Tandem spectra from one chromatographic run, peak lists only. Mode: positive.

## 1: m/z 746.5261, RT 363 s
strong (>30%): 744.8423 186.1235 117.0877 743.5741 389.2544 175.1265 233.1764 244.1647
medium (5-30%): 215.1449 447.2927 744.5800 505.3374 621.4246 99.0744 157.1013 302.7082 273.1872 737.5021 115.0706 157.1186 563.3784 679.4532

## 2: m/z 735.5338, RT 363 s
strong (>30%): 204.1537 233.1731 175.1311 117.0866 137.1039 108.0818 115.0721 291.2182
medium (5-30%): 195.1470 166.1284 262.1945 176.1366 425.3123 186.1232 205.1550 467.3097 99.0735 157.1208 337.1017 145.1219 733.5079 101.0910

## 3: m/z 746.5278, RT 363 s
strong (>30%): 186.1222 244.1648 215.1439 117.0873 744.8421 273.1874 99.0759 302.2076
medium (5-30%): 175.1320 389.2521 447.2943 679.4595 563.3808 505.3282 503.3191 737.5007 744.5325 331.2255 621.4153 101.0913 743.5378 157.1017

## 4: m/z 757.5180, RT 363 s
strong (>30%): 757.5175
weak (<5%): 755.0417 755.5429 186.1257 117.0854 563.3670 233.1693 755.6009 175.1309 273.1835 215.1417 337.1017 87.0369 157.1004 173.1049 679.4507 754.5490 753.5419 115.0661 231.1620 754.4693 108.0836

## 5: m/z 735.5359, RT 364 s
strong (>30%): 175.1305 233.1734 137.1031 117.0879 115.0697 108.0820 99.0764 204.1521 262.1960 166.1244 291.2167 157.1183 367.2696
medium (5-30%): 159.1355 425.3081 195.1483 158.1247 349.2610 733.5144 525.3471 407.3008 496.3296

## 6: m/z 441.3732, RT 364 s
strong (>30%): 441.3779 205.1902
medium (5-30%): 109.0961 439.3562 407.3680 95.0812 423.3586 217.1915 359.0243 173.1284 161.1316 96.0882 121.0977 219.2025 209.1501 271.2456 317.2444 182.1245 223.1611 111.0574 398.9363 403.3792

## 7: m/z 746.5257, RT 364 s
strong (>30%): 186.1220 273.1862 244.1646 215.1446 117.0862 175.1306 744.8472 233.1752 302.2063 447.2965 621.4163
medium (5-30%): 185.1143 505.3379 99.0748 157.0990 679.4678 302.7119 81.0258 101.0904 737.4985 387.2366 291.2186

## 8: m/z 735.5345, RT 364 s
strong (>30%): 233.1733 175.1312 108.0816 117.0866 291.2158 262.1922 204.1521
medium (5-30%): 137.1035 99.0748 101.0912 115.0707 87.0391 166.1269 157.1202 215.1605 425.3144 247.8273 733.5035 349.2574 733.5441 159.1354 231.1604

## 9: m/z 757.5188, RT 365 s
strong (>30%): 757.5165
weak (<5%): 755.5469 273.1892 755.0429 302.2103 755.5977 159.1361 563.3727 756.0114 157.0991 337.0983 737.4935 175.1277 754.5668 233.1782 117.0827 115.0697 755.4552 505.3296 747.0380 753.4776 189.1849

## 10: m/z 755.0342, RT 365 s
strong (>30%): 337.1038 215.1437 175.1311 755.0286 563.3803 273.1864 173.1230 752.5013 117.0884 427.3506 429.3722 156.0928 389.2511 101.0940 621.3930 751.1643 645.7697 186.1228 244.1620 233.1667 331.2331 467.8129

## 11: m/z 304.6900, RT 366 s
strong (>30%): 293.1823 171.9754 293.6839 173.9710 139.9839 141.9771 303.1474 272.1591
medium (5-30%): 244.1288 286.1831 280.9104 116.9706 207.1400 270.1916 295.1821 269.1767 206.1206 233.2208 174.1006 220.0047 241.1667 212.1093

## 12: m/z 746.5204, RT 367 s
strong (>30%): 744.8359 742.9924 117.0873 743.4998 215.1454 429.3726 186.1235 742.4908 389.2542 273.1864 99.0763 563.3813 447.2921
medium (5-30%): 430.3757 244.1658 175.1323 233.1771 505.3303 737.5034 115.0714 185.1127 621.4166

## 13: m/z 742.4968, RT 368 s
strong (>30%): 742.4924 739.5714 429.3709
medium (5-30%): 175.1296 740.5148 244.1655 157.1181 81.0263 430.3698 99.0778 740.5770 101.0944 273.1828 505.3300 740.8885 737.5091 117.0863 302.2101 352.1866 554.8923 331.2637 331.7329

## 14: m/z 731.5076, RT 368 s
strong (>30%): 117.0865 87.0397 233.1734 200.1205 175.1294 186.1222 108.0816
medium (5-30%): 99.0776 729.5239 176.1359 115.0682 215.1427 157.1220 337.1029 166.1275 204.1560 101.0922 262.1932 447.2973 135.1021 235.1616 253.8481

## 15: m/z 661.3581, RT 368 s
strong (>30%): 661.3606
medium (5-30%): 658.4996 117.0854 659.4572 115.0703 659.5142 175.1273 233.1726 108.0819 311.2949 437.8051 137.1013 87.0403 130.0658 195.1522 542.4097 659.5942 582.4772 658.3801 157.1139 380.2444 437.3439

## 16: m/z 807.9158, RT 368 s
strong (>30%): 233.1751 175.1312 117.0857 166.1239 137.1041 186.1218 447.2892 87.0365 291.2192 621.4211 101.0918 195.1452 505.3347 563.3769
medium (5-30%): 795.5290 273.1934 224.1762 337.2435 99.0776 349.2593 108.0819 805.5625

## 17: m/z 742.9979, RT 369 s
strong (>30%): 742.9966 739.5664 233.1765
medium (5-30%): 305.8714 115.0707 741.4757 740.5815 433.3131 564.3792 157.1020 272.1781 739.4902 505.3326 117.0886 563.3796 739.3920 186.1168 244.1622 200.1081 429.0855 621.4149 740.0104

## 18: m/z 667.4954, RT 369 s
strong (>30%): 423.3635 117.0877 166.1249 175.1325 233.1745
medium (5-30%): 424.3682 664.4675 665.4325 137.1012 99.0765 186.1207 309.2263 204.1480 291.2152 643.5859 87.0336 425.3723 297.0901 262.1898 665.4764 115.0700 411.3514

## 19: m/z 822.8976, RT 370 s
strong (>30%): 822.9039
medium (5-30%): 820.9099 820.5962 820.5674 821.2347 247.8278 819.5508 337.1091 524.8768 115.0708 99.0787 233.1751 796.5511 117.0938 418.7952 738.5032 325.2206
weak (<5%): 366.1556 157.1030 331.2113 423.3511 204.1569

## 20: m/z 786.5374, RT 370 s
strong (>30%): 786.5393 783.8724
medium (5-30%): 783.5924 365.1361 784.5372 783.5424 784.2005 117.0866 175.1328 784.5964 337.1053 389.2501
weak (<5%): 233.1774 157.0991 782.6271 411.3600 195.7987 475.3769 366.1407 367.1432 782.5739 177.1242

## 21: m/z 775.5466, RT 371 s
strong (>30%): 244.1663 175.1313 273.1867 186.1232 215.1418 117.0866 563.3746 389.2535 505.3345 101.0914
medium (5-30%): 115.0712 302.2045 337.1035 233.1736 447.2927 775.5558 157.0993 679.4503 737.5027 621.4164 302.7081 157.1217

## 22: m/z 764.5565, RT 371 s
strong (>30%): 175.1308 233.1748 117.0877 115.0712 108.0821 262.1942 291.2165
medium (5-30%): 99.0780 137.1039 157.1176 204.1497 166.1218 309.2231 87.0424 224.1682 173.1151 367.2627 425.3056 483.3564 425.3317 523.3862 271.7032

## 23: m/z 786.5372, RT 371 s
strong (>30%): 786.5403
medium (5-30%): 783.8706 784.5535 784.2120
weak (<5%): 365.1363 783.5438 784.0568 185.1126 186.1212 215.1444 233.1761 337.1056 99.0762 784.8674 783.6640 737.5023 561.3630 750.5947 775.5284 117.0864 175.1292 273.1865

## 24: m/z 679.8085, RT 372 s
strong (>30%): 365.1353 337.1055
medium (5-30%): 366.1386 603.4402 338.1088 525.3531 438.2888 677.4905 87.0394 677.4445
weak (<5%): 604.4513 676.7982 286.8610 331.2212 302.7110 261.1088 677.1169 379.7391 330.3631 337.2051 505.3344 81.0244

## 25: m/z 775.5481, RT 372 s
strong (>30%): 215.1439 186.1245 244.1652 302.2081 117.0875 273.1821 233.1712 175.1310 505.3344 447.2965 206.1385 621.4224 302.7091 101.0922
medium (5-30%): 214.1360 157.1032 157.1206 99.0765 331.2275 563.3726 679.4548 272.1791

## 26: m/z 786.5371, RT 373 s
strong (>30%): 786.5396
weak (<5%): 783.8683 783.5358 784.0684 784.5914 784.5244 365.1429 505.3387 366.1424 777.7419 215.1469 621.4079 175.1306 784.2051 447.2923 244.1634 117.0844 360.2525 233.1826 291.2165 563.3743 173.0745

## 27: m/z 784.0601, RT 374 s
strong (>30%): 781.6056 784.0557 215.1459 117.0840 233.1746 273.1885 175.1356 505.3286 157.1225 108.0803 365.1356 679.4583 173.0768 366.1405
medium (5-30%): 776.0468 115.0771 780.5634 389.7623 407.2941 694.2511 737.4964 777.4738

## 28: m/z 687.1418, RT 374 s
strong (>30%): 687.1365
medium (5-30%): 603.4452 685.5235 683.5245 117.0878 137.1034 685.4612 115.0769 175.1407 517.3944 189.1610 496.8319 666.5969 267.1810 164.1418 684.5216 365.1350 388.2557 447.2911 423.0309 684.6271 637.0505

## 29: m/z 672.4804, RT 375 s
strong (>30%): 137.1040 117.0880 166.1274 175.1292 233.1737 273.1927 157.1024 669.6668 253.8452 195.1490 215.1466
medium (5-30%): 99.0741 108.0818 186.1200 505.3473 81.0263 157.1215 234.8298 427.2993 177.1148 423.3629 101.0918

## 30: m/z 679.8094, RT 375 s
strong (>30%): 365.1365 337.1047 366.1432
medium (5-30%): 496.3273 338.1091 525.3468 367.1486 447.2910 186.1223 505.3225 248.1652 273.1909
weak (<5%): 496.8297 677.4432 409.7662 305.8655 117.0856 677.1301 677.5060 215.1449 564.3826 175.1297

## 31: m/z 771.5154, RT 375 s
strong (>30%): 771.5194 215.1435 186.1224 175.1302 117.0859 621.4171 273.1887 233.1734 99.0749 244.1645 769.6714 447.2978
medium (5-30%): 505.3354 157.1033 302.2051 157.1207 389.2518 679.4606 622.4184 115.0709 214.1401 691.4948

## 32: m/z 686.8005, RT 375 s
strong (>30%): 686.7997
medium (5-30%): 117.0869 273.1839 604.4487 108.0794 603.4468 175.1333 233.1737
weak (<5%): 525.8607 621.3971 684.5559 353.2560 605.4521 411.3486 604.9151 195.7972 296.8524 498.1734 466.3064 582.3770 99.0787 328.1933

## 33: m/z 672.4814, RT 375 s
strong (>30%): 117.0879 137.1039 166.1271 108.0813 186.1217 233.1729 195.8045 175.1293 195.1457 115.0692 365.1446 215.1516
medium (5-30%): 196.1464 447.2915 505.3330 244.1603 563.3924 621.4245 81.0265 425.3735 234.1744 411.3607

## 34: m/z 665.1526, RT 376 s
strong (>30%): 108.0824 175.1294 117.0884 663.4615 115.0718 663.5153 291.2193 204.1545 137.1046
medium (5-30%): 233.1730 166.1268 607.3904 157.1213 99.0769 483.3592 648.6370 87.0375 353.1650 172.0763 176.1334 552.3427 662.4708

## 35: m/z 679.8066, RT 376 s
strong (>30%): 365.1370 337.1051
medium (5-30%): 366.1416 338.1080 409.2672 438.7888 186.1256 267.1764 554.3718 389.2480 244.1637 525.8634 233.1748 496.8316
weak (<5%): 438.2954 302.2044 367.1499 380.2474 496.3186 677.4603 177.1179 643.4352

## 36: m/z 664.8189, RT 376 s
strong (>30%): 117.0871 108.0827 175.1313 233.1740 137.1031 115.0705 291.2172 157.1197
medium (5-30%): 166.1282 87.0392 99.0746 176.1366 234.1765 101.0954 551.3217 195.1471 118.0903 204.1517 271.1873 146.1066 425.3152 349.2604

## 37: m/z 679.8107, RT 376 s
strong (>30%): 365.1362 337.1056
medium (5-30%): 366.1422 338.1062 677.4602 247.8304 409.7635 467.3122 438.2882 302.2057 438.7942 380.2451 496.3266 305.8738
weak (<5%): 267.1720 677.1241 676.7878 409.2658 101.0921 325.2206 447.2841 186.1250

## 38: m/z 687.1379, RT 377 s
strong (>30%): 687.1354
medium (5-30%): 685.4898 117.0866 685.4376 175.1304 186.1195 174.0707 411.3636 603.4562 467.3012 273.1997 679.4531 233.1765 310.2478 232.8025 505.3384 381.3601 619.4066 685.1592
weak (<5%): 313.2064 612.9257 205.1665

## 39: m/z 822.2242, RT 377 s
strong (>30%): 822.2359
medium (5-30%): 820.5892 117.0885 233.1734 819.6061 175.1288 818.6187 87.0410 325.2216 137.1037 99.0788 186.1249 363.9123 496.3287 641.4320 351.2232 737.4960 337.1007 814.8966 409.7667 465.3211 774.5436

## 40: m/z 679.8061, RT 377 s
strong (>30%): 365.1365 337.1058 366.1402
medium (5-30%): 247.8284 338.1079 505.3323 367.1443 117.0887 305.8690 677.4749 496.3232
weak (<5%): 267.1739 81.0251 467.3008 99.0765 677.1179 409.2645 233.1716 244.1667 175.1318 157.1020 466.3011

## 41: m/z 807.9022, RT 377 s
strong (>30%): 117.0877 233.1747 175.1311 215.1477 166.1254 279.1957 108.0830 273.1914
medium (5-30%): 186.1220 244.1685 291.2155 99.0770 195.1486 115.0707 224.1726 447.2983 206.1390 317.8910 563.3873 87.0360 621.4191 157.1193

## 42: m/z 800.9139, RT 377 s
strong (>30%): 117.0868 175.1312 233.1746 166.1268
medium (5-30%): 291.2150 115.0711 137.1038 99.0764 262.1941 349.2642 108.0811 157.1239 195.1483 87.0396 101.0930 100.0828 407.2968 159.1345 541.3816 176.1351 215.1464 366.1436

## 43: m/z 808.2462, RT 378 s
strong (>30%): 117.0863 175.1307 233.1702 137.1044 99.0759 505.3409 108.0825 186.1210 273.1842 115.0711 215.1457 166.1266 159.1336
medium (5-30%): 157.1210 195.1496 737.4919 291.2129 621.4224 302.2072 81.0264 389.2591 447.3028

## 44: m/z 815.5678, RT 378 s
strong (>30%): 815.5628 525.3520 496.3285 438.2855
medium (5-30%): 117.0868 467.3106 175.1328 99.0777 612.4137 737.4936 554.3725 247.8289 525.8531 813.5740 447.2914 380.2459 505.3320 363.9099 313.1941 641.9447 186.1243 409.2664

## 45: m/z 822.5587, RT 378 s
strong (>30%): 822.5646
medium (5-30%): 117.0866 820.9072 175.1293 115.0725 157.1201 233.1733
weak (<5%): 820.5859 820.6537 525.3570 99.0766 447.3006 819.6000 217.1818 779.1912 820.5212 819.5308 438.3004 814.9369 815.0387 348.2051 290.1501

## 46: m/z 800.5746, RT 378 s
strong (>30%): 117.0860 175.1314 233.1747 108.0820
medium (5-30%): 99.0776 137.1044 115.0717 101.0910 166.1261 224.1694 244.1648 159.1366 465.3414 157.1169 173.1162 407.2933 262.1895 309.2303 176.1376 797.6433 195.1490 797.5243

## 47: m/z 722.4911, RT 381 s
strong (>30%): 663.4539 664.4555 607.3914
medium (5-30%): 551.3268 685.4355 608.3961 495.2678 552.3336 665.4626 117.0883 686.4429 496.2651 609.4007
weak (<5%): 439.2084 108.0819 175.1291 663.3622 440.2041 115.0725 327.0795 233.1736 311.2975

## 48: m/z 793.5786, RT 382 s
strong (>30%): 175.1310 233.1741 117.0874 145.1203 137.1033 115.0712 262.1959 108.0822 204.1516 166.1251 195.1459 157.1178
medium (5-30%): 291.2150 99.0767 101.0919 291.7169 425.3165 483.3524 349.2611 320.2396 367.2686 87.0387

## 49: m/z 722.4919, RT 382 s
strong (>30%): 663.4531 664.4573 607.3916
medium (5-30%): 551.3314 495.2673 685.4338 608.3938 665.4595 552.3320 383.1431 117.0867 686.4383 439.2040 496.2674
weak (<5%): 327.0799 175.1299 233.1735 108.0804 609.3983 440.2112

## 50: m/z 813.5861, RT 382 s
strong (>30%): 496.3310 117.0881 145.1200 813.5782 244.1646 438.2915 583.3931 157.1007 331.2278 215.1456 554.3691 525.3456 795.5435 87.0393 380.2452 467.3071 325.2151 186.1223 389.2494 99.0758 302.2049 409.2657

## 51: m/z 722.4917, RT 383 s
strong (>30%): 663.4534 607.3915 664.4604 551.3289
medium (5-30%): 495.2678 685.4351 608.3909 552.3361 665.4658 439.2065 686.4395 496.2670 609.3935 383.1397
weak (<5%): 553.3356 666.4607 117.0870 233.1791 327.0825 175.1304

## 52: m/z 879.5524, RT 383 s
strong (>30%): 217.1031
medium (5-30%): 822.5678 218.1086 822.2340 822.9036 823.2357
weak (<5%): 822.9808 831.5172 823.5783 217.0591 496.8290 801.0465

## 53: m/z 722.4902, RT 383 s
strong (>30%): 663.4539 664.4584 607.3903 551.3295
medium (5-30%): 495.2650 608.3945 685.4335 439.1983 552.3298 496.2691 665.4594
weak (<5%): 175.1313 686.4388 609.4042 383.1447 440.2093 117.0854 327.0783 384.1425

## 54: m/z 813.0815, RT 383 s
strong (>30%): 496.3314 505.3313 409.2693 438.2922 117.0890 389.2506 447.2939 305.8731 467.3111 737.5051 267.1721 554.3788 496.8282 679.4591 621.4161 813.0793 186.1266 525.3485 175.1299 99.0763 438.7880 525.8538

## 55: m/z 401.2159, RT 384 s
strong (>30%): 352.6809 399.3105
medium (5-30%): 163.0714 353.1812 115.9649 389.7140 353.6751 299.1739 354.1727 378.2002 368.0053 149.1235 193.1474 159.9735 287.0851 107.0794 309.9565 345.1803 380.7079 278.0900 335.3513 339.2129

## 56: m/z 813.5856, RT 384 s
strong (>30%): 409.2691 186.1243 496.3308 554.3682 467.3072 438.2884 117.0863 612.4200 737.5070 813.5918 467.8071 525.3524 554.8740 525.8543 516.3445 267.1792 273.1876 795.5383 233.1729 583.3910 641.4347 175.1341

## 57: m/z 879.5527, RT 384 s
strong (>30%): 217.1039
medium (5-30%): 822.2299 822.5698 218.1055 823.2457
weak (<5%): 822.9199 815.5576 365.1311

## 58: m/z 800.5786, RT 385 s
strong (>30%): 117.0870 175.1303 108.0814 233.1729
medium (5-30%): 166.1265 115.0724 291.2179 244.1624 99.0772 679.4628 101.0921 157.1219 186.1230 273.1837 563.3802 195.1467 137.1025 87.0394 176.1324 215.1444 349.2560 313.2003

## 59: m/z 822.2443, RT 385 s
strong (>30%): 822.2329
medium (5-30%): 175.1305 117.0886 820.5882 108.0834 583.3921 233.1767 157.1191 195.1490 554.3515 87.0384
weak (<5%): 101.0918 356.0694 409.2606 818.0645 407.3022 166.1275 337.1101 224.1760 355.0771 309.8620 438.2919

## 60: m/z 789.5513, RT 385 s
strong (>30%): 117.0874 175.1310 291.2200 233.1767 108.0828 262.1973 87.0387 157.1188 137.1052
medium (5-30%): 663.4530 101.0894 349.2548 125.0776 99.0760 166.1235 367.2662 115.0676 287.6878 786.5772 551.3245 787.0417 231.1567

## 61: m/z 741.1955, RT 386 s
strong (>30%): 299.0610 503.1121 429.0897 504.1056 505.1035 355.0696 359.0254
medium (5-30%): 301.0591 300.0623 415.0341 149.0447 737.5966 430.0893 167.0539 117.0872 239.0967 360.0313 356.0704 409.2682 431.0933 739.5610 101.0919

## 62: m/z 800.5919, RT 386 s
strong (>30%): 175.1309 117.0876 233.1738 108.0821 166.1246
medium (5-30%): 505.3326 115.0726 273.1843 244.1653 99.0726 157.1222 87.0397 262.1952 291.2183 101.0905 186.1218 621.4193 157.1039 447.2960 465.3433 407.3001 137.1052

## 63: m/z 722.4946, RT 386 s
strong (>30%): 663.4538 664.4578 607.3911
medium (5-30%): 551.3267 685.4377 608.3937 495.2690 552.3362 117.0876 665.4561 383.1435 439.1999 175.1315 608.4452 609.3968 686.4456
weak (<5%): 496.2625 720.4839 553.3320 327.0822 497.2600 99.0745

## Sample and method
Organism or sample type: Homo sapiens
Instrument: maXis
Run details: clinical group: healthy; material: skin
Dataset: DrugMetabolism
Keywords: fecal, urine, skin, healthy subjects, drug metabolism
